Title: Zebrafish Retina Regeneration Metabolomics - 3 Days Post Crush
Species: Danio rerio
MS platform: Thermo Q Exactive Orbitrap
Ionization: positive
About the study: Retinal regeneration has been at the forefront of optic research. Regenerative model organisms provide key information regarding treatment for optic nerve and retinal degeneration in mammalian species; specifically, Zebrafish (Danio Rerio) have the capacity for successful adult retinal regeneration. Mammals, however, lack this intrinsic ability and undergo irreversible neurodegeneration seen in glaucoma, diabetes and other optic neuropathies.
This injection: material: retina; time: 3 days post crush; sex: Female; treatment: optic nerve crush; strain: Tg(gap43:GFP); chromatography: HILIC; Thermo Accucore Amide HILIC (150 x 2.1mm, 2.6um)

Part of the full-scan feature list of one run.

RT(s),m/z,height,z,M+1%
54,217.107,1.1e8,1,11
54,235.117,6.5e7,1,11
54,257.099,3.6e7,-,-
54,252.144,1.9e7,-,-
54,173.081,1.5e7,-,-
55,122.097,7.9e7,-,-
55,180.065,4.1e7,1,9
55,138.066,1.4e7,-,-
55,149.071,6.0e6,-,-
56,231.127,1.2e7,1,6
56,170.118,1.1e7,-,-
56,100.076,5.4e6,-,-
57,195.123,8.5e7,-,-
57,244.097,3.2e7,-,-
57,84.081,7.0e6,-,-
57,123.053,6.7e6,-,-
57,146.060,5.6e6,-,-
57,125.060,4.5e6,-,-
57,182.081,4.1e6,-,-
57,123.052,3.7e6,-,-
58,239.149,9.5e7,-,-
58,300.201,6.4e7,1,12
58,283.175,4.5e7,1,12
58,151.096,3.7e7,1,7
58,344.228,2.9e7,-,-
58,134.079,2.3e7,1,10
58,136.112,7.8e6,1,12
58,150.128,7.0e6,1,11
58,327.201,6.5e6,-,-
58,108.081,5.7e6,-,-
58,89.060,5.2e6,-,-
58,164.143,5.0e6,1,13
58,144.982,4.6e6,-,-
58,168.123,3.9e6,-,-
59,122.097,8.0e7,1,8
59,204.069,2.2e7,1,9
59,250.093,2.1e7,-,-
59,388.254,1.1e7,-,-
59,118.086,9.5e6,-,-
60,367.165,5.6e7,1,20
